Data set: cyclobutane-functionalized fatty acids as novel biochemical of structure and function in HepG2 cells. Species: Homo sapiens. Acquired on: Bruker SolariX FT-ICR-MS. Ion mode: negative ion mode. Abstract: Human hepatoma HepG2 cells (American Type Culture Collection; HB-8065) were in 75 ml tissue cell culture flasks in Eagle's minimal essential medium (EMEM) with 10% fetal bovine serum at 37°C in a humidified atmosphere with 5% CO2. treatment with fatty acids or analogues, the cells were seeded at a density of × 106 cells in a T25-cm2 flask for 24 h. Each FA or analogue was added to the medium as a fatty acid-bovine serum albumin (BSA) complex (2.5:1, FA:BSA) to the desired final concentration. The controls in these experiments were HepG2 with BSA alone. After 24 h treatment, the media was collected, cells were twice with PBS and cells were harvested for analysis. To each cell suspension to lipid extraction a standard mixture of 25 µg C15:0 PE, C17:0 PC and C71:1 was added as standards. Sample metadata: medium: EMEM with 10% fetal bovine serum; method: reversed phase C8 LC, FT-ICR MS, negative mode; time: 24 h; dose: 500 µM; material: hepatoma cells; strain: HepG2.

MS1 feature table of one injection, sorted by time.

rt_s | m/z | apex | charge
3029 | 981.098 | 1.3e5 | -
3029 | 874.554 | 1.1e5 | -
3029 | 459.196 | 1.1e5 | -
3044 | 834.589 | 9.0e4 | -
3045 | 982.098 | 9.3e4 | -
3049 | 751.513 | 1.0e5 | -
3050 | 1449.907 | 9.9e4 | -
3059 | 1455.950 | 1.4e5 | -
3062 | 1026.777 | 9.8e4 | -
3062 | 828.575 | 8.8e4 | -
3065 | 981.099 | 1.5e5 | -
3065 | 671.079 | 9.0e4 | -
3066 | 1449.909 | 1.3e5 | -
3067 | 669.085 | 1.2e5 | -
3067 | 742.521 | 1.1e5 | -
3067 | 1455.950 | 1.0e5 | -
3067 | 275.047 | 6.7e4 | -
3069 | 802.559 | 8.8e4 | -
3070 | 834.589 | 1.5e5 | -
3070 | 871.527 | 1.4e5 | -
3071 | 718.523 | 1.7e5 | -
3071 | 751.514 | 1.6e5 | -
3071 | 716.507 | 1.1e5 | -
3072 | 942.537 | 1.1e5 | -
3074 | 900.569 | 1.5e5 | -
3074 | 669.057 | 1.0e5 | -
3074 | 819.537 | 9.9e4 | -
3075 | 805.559 | 1.8e5 | -
3075 | 861.506 | 1.3e5 | -
3075 | 258.858 | 7.4e4 | -
3076 | 880.582 | 1.2e5 | -
3076 | 928.486 | 1.2e5 | -
3076 | 716.507 | 8.3e4 | -
3077 | 804.540 | 1.2e5 | -
3077 | 276.203 | 9.9e4 | -
3077 | 807.554 | 9.6e4 | -
3077 | 938.506 | 9.3e4 | -
3078 | 264.190 | 1.1e5 | -
3078 | 922.550 | 1.1e5 | -
3078 | 806.540 | 8.2e4 | -
3080 | 817.559 | 1.0e5 | -
3082 | 828.575 | 1.2e5 | -
3082 | 943.541 | 9.2e4 | -
3083 | 750.567 | 1.6e5 | -
3083 | 803.608 | 1.5e5 | -
3083 | 964.521 | 1.3e5 | -
3083 | 877.612 | 9.5e4 | -
3084 | 831.637 | 1.8e5 | 1
3084 | 671.079 | 1.2e5 | -
3084 | 669.057 | 1.1e5 | -
3084 | 748.551 | 1.0e5 | -
3087 | 828.084 | 1.6e5 | -
3087 | 1010.521 | 9.9e4 | -
3088 | 764.526 | 1.5e5 | -
3088 | 829.620 | 1.2e5 | -
3088 | 778.529 | 1.0e5 | -
3088 | 277.547 | 6.7e4 | -
3089 | 825.106 | 1.1e5 | -
3091 | 876.608 | 1.5e5 | -
3091 | 268.874 | 1.4e5 | -
3093 | 765.528 | 9.8e4 | -
3093 | 996.470 | 9.2e4 | -
3094 | 819.536 | 1.3e5 | -
3095 | 778.543 | 8.4e4 | -
3096 | 817.558 | 9.7e4 | -
3098 | 275.047 | 7.2e4 | -
3099 | 792.538 | 1.5e5 | -
3100 | 831.575 | 1.7e5 | -
3100 | 806.591 | 1.5e5 | -
3101 | 791.543 | 1.6e5 | -
3101 | 669.057 | 1.2e5 | -
3102 | 919.621 | 1.2e5 | -
3106 | 669.085 | 1.0e5 | -
3108 | 982.099 | 1.1e5 | -
3111 | 671.080 | 8.5e4 | -
3113 | 669.056 | 1.0e5 | -
3116 | 194.927 | 1.3e5 | -
3124 | 669.085 | 1.1e5 | -
3136 | 982.097 | 8.5e4 | -
3137 | 513.055 | 6.6e4 | -
3138 | 669.058 | 9.6e4 | -
3148 | 275.047 | 6.3e4 | -
3154 | 669.057 | 8.2e4 | -
3155 | 669.085 | 9.2e4 | -
3167 | 275.047 | 5.9e4 | -
3171 | 669.057 | 9.4e4 | -
3172 | 981.097 | 1.3e5 | -
3191 | 982.100 | 8.2e4 | -
3194 | 828.084 | 9.2e4 | -
3202 | 669.057 | 8.5e4 | -
3210 | 669.085 | 9.9e4 | -
3211 | 223.036 | 6.4e4 | -
3223 | 828.085 | 8.5e4 | -
3244 | 650.392 | 7.4e4 | -
3247 | 669.087 | 8.4e4 | -
3250 | 981.098 | 1.5e5 | -
3251 | 223.036 | 6.7e4 | -
3266 | 982.099 | 8.4e4 | -
3272 | 669.057 | 1.1e5 | -
3291 | 223.036 | 6.3e4 | -
3301 | 981.098 | 1.3e5 | -
3302 | 669.057 | 8.5e4 | -
3312 | 223.036 | 7.5e4 | -
3315 | 982.099 | 1.0e5 | -
3315 | 669.055 | 9.2e4 | -
3328 | 223.036 | 6.5e4 | -
3367 | 669.058 | 1.0e5 | -
3367 | 982.099 | 8.8e4 | -
3380 | 828.082 | 8.1e4 | -
3388 | 223.036 | 7.7e4 | -
3398 | 669.058 | 9.4e4 | -
3409 | 223.036 | 6.6e4 | -
3410 | 669.085 | 8.6e4 | -
3416 | 828.084 | 8.4e4 | -
3420 | 669.056 | 9.9e4 | -
3440 | 223.036 | 6.3e4 | -
3450 | 669.085 | 8.2e4 | -
3462 | 825.106 | 7.4e4 | -
3468 | 669.057 | 8.8e4 | -
3485 | 669.057 | 9.4e4 | -
3489 | 650.898 | 6.1e4 | -
3496 | 828.083 | 9.5e4 | -
3511 | 671.079 | 6.9e4 | -
3527 | 981.098 | 1.6e5 | -
3534 | 669.057 | 1.0e5 | -
3535 | 669.086 | 8.3e4 | -
3541 | 671.078 | 8.3e4 | -
3541 | 275.047 | 5.8e4 | -
3552 | 649.946 | 8.0e4 | -
3567 | 669.057 | 9.3e4 | -
3571 | 223.036 | 7.5e4 | -
3582 | 275.047 | 5.3e4 | -
